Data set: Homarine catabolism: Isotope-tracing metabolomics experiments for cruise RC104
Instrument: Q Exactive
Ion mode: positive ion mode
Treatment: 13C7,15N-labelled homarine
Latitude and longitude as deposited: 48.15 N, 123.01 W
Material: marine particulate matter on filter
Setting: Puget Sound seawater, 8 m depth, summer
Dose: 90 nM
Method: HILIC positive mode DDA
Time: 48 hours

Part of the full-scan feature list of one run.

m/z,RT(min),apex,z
83.0558,8.88,1.2e4,-
226.9857,8.88,1.1e4,-
120.0656,8.88,9.8e3,-
153.0406,8.90,2.8e4,-
200.0680,8.90,2.6e4,-
60.0581,8.90,2.1e4,-
198.9741,8.90,1.6e4,-
213.1264,8.90,1.6e4,-
240.1561,8.90,1.5e4,-
190.0501,8.90,1.2e4,-
243.2064,8.90,1.2e4,-
258.1309,8.90,1.1e4,-
215.0886,8.90,1.0e4,-
96.0447,8.90,9.3e3,-
186.0759,8.90,8.1e3,-
172.0367,8.92,6.1e4,-
125.1073,8.92,3.5e4,-
140.0106,8.92,3.5e4,-
222.1333,8.92,3.0e4,-
176.9921,8.92,2.5e4,-
213.0941,8.92,1.3e4,-
162.9842,8.92,1.2e4,-
265.1377,8.92,1.0e4,-
136.0215,8.92,8.3e3,-
216.0934,8.92,8.3e3,-
141.0138,8.92,8.2e3,-
94.0529,8.92,8.2e3,-
122.0312,8.95,6.4e4,-
161.0959,8.95,3.7e4,-
230.2476,8.95,3.5e4,-
339.3445,8.95,3.2e4,-
274.2737,8.95,3.0e4,-
343.2950,8.95,2.2e4,-
492.3230,8.95,2.2e4,-
190.0894,8.95,2.2e4,-
179.0847,8.95,2.0e4,-
234.1851,8.95,1.9e4,-
244.2632,8.95,1.3e4,-
198.1177,8.95,1.2e4,-
239.1526,8.95,1.2e4,-
224.1642,8.95,1.1e4,-
288.2892,8.95,1.0e4,-
355.3678,8.95,9.5e3,-
396.3941,8.95,9.5e3,-
324.2163,8.95,9.0e3,-
428.2749,8.95,8.8e3,-
167.0493,8.97,1.5e4,-
120.6882,8.97,1.5e4,-
121.3770,8.97,1.3e4,-
520.3545,8.97,9.5e3,-
425.7874,8.97,8.2e3,-
261.0081,8.99,1.2e4,-
178.9983,8.99,1.2e4,-
263.0059,8.99,1.1e4,-
222.1085,8.99,9.8e3,-
216.0799,8.99,9.3e3,-
129.1022,9.01,5.1e4,-
173.0919,9.01,3.2e4,-
200.9333,9.01,1.2e4,-
130.0498,9.04,6.2e4,-
171.0762,9.04,5.2e4,-
119.0834,9.04,2.5e4,-
200.9802,9.04,1.8e4,-
267.1548,9.04,8.6e3,-
322.1870,9.04,7.6e3,-
186.0422,9.06,1.8e4,-
168.1017,9.06,1.7e4,-
289.1753,9.06,1.2e4,-
73.0784,9.06,1.1e4,-
333.1653,9.06,9.6e3,-
193.1334,9.06,9.1e3,-
182.0235,9.08,5.0e4,-
261.0387,9.08,2.2e4,-
224.9482,9.08,1.3e4,-
115.0602,9.08,1.0e4,-
141.1385,9.08,8.0e3,-
226.9857,9.08,7.6e3,-
137.1072,9.08,7.5e3,-
159.0763,9.10,3.1e4,-
184.0442,9.10,1.8e4,-
228.9837,9.10,1.1e4,-
443.7382,9.10,9.9e3,-
427.0104,9.10,9.1e3,-
218.1497,9.10,8.6e3,-
188.1643,9.13,4.1e4,-
312.9998,9.13,1.6e4,-
258.1081,9.13,1.5e4,-
197.0394,9.15,3.1e4,-
163.0326,9.15,1.5e4,-
169.0606,9.15,1.3e4,-
95.0493,9.15,1.2e4,-
189.0868,9.15,1.1e4,-
311.9372,9.15,8.2e3,-
113.0712,9.15,7.8e3,-
99.0920,9.15,7.8e3,-
168.0654,9.17,4.8e4,-
288.8615,9.17,2.0e4,-
202.1072,9.17,1.1e4,-
215.0879,9.17,1.0e4,-
220.1176,9.17,9.8e3,-
222.1156,9.19,1.4e4,-
286.8636,9.19,1.1e4,-
187.1262,9.19,9.1e3,-
161.0919,9.21,5.7e4,-
154.1337,9.21,2.4e4,-
194.1022,9.21,2.0e4,-
188.1279,9.21,1.9e4,-
183.0282,9.21,1.3e4,-
158.9859,9.21,1.0e4,-
229.1373,9.21,9.7e3,-
202.9663,9.21,9.4e3,-
285.9704,9.21,7.8e3,-
423.0144,9.24,1.6e4,-
414.1613,9.24,1.3e4,-
116.0021,9.24,1.2e4,-
179.0538,9.24,1.2e4,-
156.1494,9.24,1.0e4,-
140.0211,9.26,3.0e4,-
197.0082,9.26,2.4e4,-
425.0124,9.26,1.8e4,-
125.0445,9.26,1.6e4,-
137.9837,9.26,1.0e4,-
102.5358,9.26,9.9e3,-
62.9824,9.26,7.8e3,-
304.8391,9.26,7.7e3,-
229.1989,9.26,7.5e3,-
181.0306,9.28,4.7e4,-
168.0598,9.28,2.4e4,-
288.2026,9.28,2.1e4,-
120.0656,9.28,1.5e4,-
123.0488,9.28,1.2e4,-
199.0412,9.28,9.5e3,-
143.0107,9.30,2.0e4,-
157.0283,9.30,1.7e4,-
226.1799,9.30,1.2e4,-
155.5818,9.30,1.1e4,-
199.1269,9.30,9.2e3,-
134.0963,9.30,8.2e3,-
142.0516,9.33,6.0e4,-
109.0763,9.33,5.4e4,-
154.5830,9.33,1.3e4,-
225.0203,9.33,1.0e4,-
224.1642,9.33,7.7e3,-
110.0840,9.35,4.1e4,-
84.0579,9.35,3.2e4,-
187.1439,9.35,1.8e4,-
137.0708,9.35,1.6e4,-
255.0204,9.35,8.5e3,-
213.0936,9.35,7.8e3,-
162.1122,9.37,4.1e4,-
224.0948,9.37,2.8e4,-
76.0763,9.37,2.0e4,-
184.1079,9.37,1.7e4,-
83.0559,9.37,1.3e4,-
83.0659,9.37,1.2e4,-
137.0457,9.37,1.2e4,-
155.5823,9.37,1.0e4,-
112.0871,9.37,1.0e4,-
104.1073,9.37,9.9e3,-
358.2007,9.37,8.1e3,-
473.2125,9.37,8.0e3,-
168.0435,9.39,3.6e4,-
206.1021,9.39,9.5e3,-
82.0143,9.41,4.4e4,-
196.0637,9.41,2.5e4,-
100.0247,9.41,2.3e4,-
256.2631,9.41,1.2e4,-
246.9924,9.41,1.0e4,-
212.0738,9.41,9.8e3,-
536.1645,9.41,9.7e3,-
117.0677,9.44,5.3e4,-
160.1331,9.44,3.1e4,-
147.9730,9.44,1.5e4,-
153.0900,9.44,1.3e4,-
89.0795,9.44,1.3e4,-
157.1698,9.44,8.7e3,-
216.0956,9.44,8.4e3,-
142.1225,9.44,7.7e3,-
196.0967,9.46,6.2e4,1
192.1228,9.46,5.5e4,-
159.1208,9.46,3.7e4,-
145.0970,9.46,3.3e4,-
84.0579,9.46,3.0e4,-
198.9741,9.46,1.4e4,-
126.0413,9.46,1.4e4,-
133.0633,9.46,1.2e4,-
219.1337,9.46,1.1e4,-
295.8827,9.46,9.6e3,-
195.1214,9.46,8.7e3,-
215.1058,9.46,8.6e3,-
198.9968,9.46,8.2e3,-
179.0635,9.46,7.8e3,-
109.1014,9.46,7.8e3,-
176.1280,9.48,6.2e4,-
167.0468,9.48,3.4e4,-
207.0726,9.48,1.7e4,-
110.0715,9.48,1.2e4,-
213.0932,9.48,1.2e4,-
201.1232,9.48,1.2e4,-
215.1388,9.48,8.4e3,-
239.9566,9.50,2.5e4,-
114.0551,9.50,1.7e4,-
116.3948,9.50,1.5e4,-
131.0815,9.50,1.5e4,-
115.7480,9.50,1.5e4,-
279.1587,9.50,1.1e4,-
120.0841,9.50,9.6e3,-
329.2794,9.50,8.1e3,-
122.0845,9.52,3.9e4,-
220.0928,9.52,1.8e4,-
260.9903,9.52,1.5e4,-
121.0875,9.54,4.5e4,-
237.9589,9.54,1.9e4,-
138.9734,9.54,1.7e4,-
259.0326,9.54,1.7e4,-
215.0429,9.54,1.7e4,-
258.9924,9.54,1.2e4,-
270.1479,9.54,1.2e4,-
68.0501,9.56,1.2e4,-
262.1394,9.56,1.1e4,-
306.0804,9.56,9.7e3,-
153.0536,9.56,9.6e3,-
245.1493,9.56,9.0e3,-
355.3677,9.56,8.6e3,-
95.0859,9.56,8.6e3,-
161.0378,9.56,8.5e3,-
94.0529,9.56,8.4e3,-
158.0964,9.56,8.3e3,-
153.0505,9.56,8.1e3,-
121.0811,9.56,8.0e3,-
802.9618,9.58,1.1e4,-
800.9649,9.58,9.6e3,-
798.9676,9.58,9.2e3,-
804.9588,9.61,8.1e3,-
156.1017,9.63,4.6e4,-
310.1393,9.63,9.4e3,-
133.0975,9.63,9.2e3,-
216.1228,9.63,8.6e3,-
90.0554,9.63,8.0e3,-
184.1330,9.65,3.6e4,-
263.1598,9.65,1.9e4,-
145.0719,9.67,2.5e4,-
91.0421,9.67,1.3e4,-
315.1545,9.67,1.2e4,-
80.9484,9.67,1.0e4,-
177.0868,9.67,8.2e3,-
252.1438,9.70,3.7e4,-
143.0675,9.70,2.2e4,-
213.0941,9.70,1.5e4,-
200.9620,9.70,1.1e4,-
191.1024,9.70,1.1e4,-
234.1333,9.72,1.1e4,-
204.1229,9.72,1.0e4,-
215.1057,9.72,8.2e3,-
174.0429,9.72,7.9e3,-
104.1072,9.72,7.7e3,-
186.1123,9.74,4.2e4,-
218.1132,9.74,2.6e4,-
199.1803,9.74,1.5e4,-
215.0888,9.74,1.3e4,-
145.0987,9.74,1.2e4,-
216.0954,9.74,1.0e4,-
203.0430,9.74,7.7e3,-
157.0970,9.76,4.3e4,-
528.2183,9.76,3.4e4,1
179.1622,9.76,1.1e4,-
136.0214,9.76,8.5e3,-
84.0578,9.79,2.7e4,-
132.1283,9.79,2.1e4,-
152.0738,9.79,1.9e4,-
206.0843,9.79,1.8e4,-
228.0992,9.79,1.5e4,-
142.1225,9.79,1.3e4,-
95.5459,9.79,1.1e4,-
133.0632,9.79,1.0e4,-
182.0939,9.81,6.4e4,-
170.0479,9.81,4.9e4,-
159.0168,9.81,3.7e4,-
172.1329,9.81,3.6e4,-
736.0388,9.81,1.8e4,-
228.2320,9.81,1.2e4,-
259.1285,9.81,1.1e4,-
84.0118,9.81,7.8e3,-
140.0105,9.83,3.9e4,-
95.0495,9.83,3.0e4,-
115.0589,9.83,1.4e4,-
212.0738,9.83,1.0e4,-
313.1430,9.83,8.0e3,-
741.0972,9.83,7.9e3,-
180.1017,9.86,1.9e4,-
132.0658,9.86,8.9e3,-
114.9867,9.88,1.8e4,-
177.0867,9.88,1.5e4,-
131.9941,9.88,1.3e4,-
735.0406,9.88,1.3e4,-
157.1697,9.88,1.1e4,-
102.5358,9.88,9.4e3,-
217.1067,9.88,9.0e3,-
229.1988,9.88,8.8e3,-
131.7098,9.90,6.4e4,-
132.0732,9.90,4.1e4,-
763.0069,9.90,2.9e4,-
116.9846,9.90,2.4e4,-
132.0226,9.90,2.4e4,-
119.0492,9.90,1.4e4,-
132.4953,9.92,6.7e4,-
144.0782,9.92,5.1e4,-
218.1497,9.92,2.5e4,-
174.9944,9.92,1.5e4,-
123.0489,9.92,1.0e4,-
343.0050,9.92,1.0e4,-
761.0099,9.94,6.0e4,-
753.0212,9.94,4.4e4,-
151.0421,9.94,3.0e4,-
132.4943,9.94,2.8e4,-
147.0947,9.94,2.0e4,-
153.9836,9.94,2.0e4,-
573.0360,9.94,1.7e4,-
200.0433,9.94,1.6e4,-
261.1441,9.94,1.6e4,-
242.2222,9.94,1.5e4,-
93.0218,9.94,1.3e4,-
229.1543,9.94,1.2e4,-
255.1071,9.94,1.1e4,-
220.9928,9.94,1.1e4,-
103.0506,9.96,1.9e4,-
188.0915,9.96,1.8e4,-
99.0556,9.96,1.7e4,-
197.0098,9.96,1.1e4,-
144.0782,9.98,6.0e4,-
132.0739,9.98,4.2e4,-
175.1228,9.98,2.1e4,-
132.4955,10.00,6.3e4,-
165.0544,10.00,4.7e4,-
233.1116,10.00,4.1e4,-
73.5323,10.00,3.4e4,-
608.0579,10.00,2.7e4,-
164.0916,10.00,2.6e4,-
132.1308,10.00,2.6e4,-
86.0798,10.00,1.8e4,-
215.0883,10.00,1.6e4,-
765.0038,10.00,1.2e4,-
272.1335,10.02,3.6e4,-
168.1090,10.02,2.5e4,-
209.9803,10.02,2.0e4,-
74.0608,10.02,1.8e4,-
216.0952,10.02,1.2e4,-
311.5481,10.05,3.0e4,-
156.9773,10.05,2.9e4,-
94.5439,10.05,2.2e4,-
67.0423,10.05,1.9e4,-
819.0713,10.05,1.9e4,-
301.9893,10.05,1.6e4,-
114.1108,10.07,5.2e4,-
163.0922,10.07,3.9e4,-
198.9648,10.07,1.9e4,-
166.1087,10.07,1.8e4,-
107.0705,10.07,1.3e4,-
95.0494,10.09,4.9e4,-
135.1928,10.09,4.4e4,-
256.0811,10.09,2.8e4,-
213.0943,10.09,1.4e4,-
392.0510,10.11,3.5e4,-
81.0453,10.12,4.6e4,-
720.0180,10.14,5.4e4,-
183.0843,10.14,5.4e4,-
553.5562,10.14,3.9e4,-
718.0210,10.16,6.2e4,-
132.1115,10.16,4.9e4,-
135.0137,10.16,3.5e4,-
135.0698,10.18,6.4e4,-
135.1631,10.18,3.3e4,-
123.6765,10.18,2.0e4,-
62.0191,10.20,6.3e4,-
71.0377,10.20,5.8e4,-
88.0220,10.20,5.1e4,-
65.0227,10.20,3.8e4,-
139.0419,10.22,4.5e4,-
230.0464,10.22,2.3e4,-
603.0648,10.24,5.1e4,-
664.0553,10.24,3.8e4,-
137.0326,10.24,3.6e4,-
232.0435,10.24,3.6e4,-
123.6555,10.24,2.7e4,-
105.0904,10.26,6.5e4,-
101.0826,10.26,4.5e4,-
714.0270,10.26,3.4e4,-
62.0192,10.28,6.7e4,-
420.5504,10.28,5.8e4,-
173.0589,10.28,4.0e4,-
73.0347,10.28,2.8e4,-
554.5549,10.30,5.7e4,-
711.5673,10.30,5.0e4,-
93.0406,10.30,4.3e4,-
392.0503,10.30,3.7e4,-
137.1152,10.30,2.7e4,-
720.0536,10.32,6.3e4,-
84.0579,10.32,5.0e4,-
87.0445,10.32,1.7e4,-
821.0688,10.34,4.5e4,-
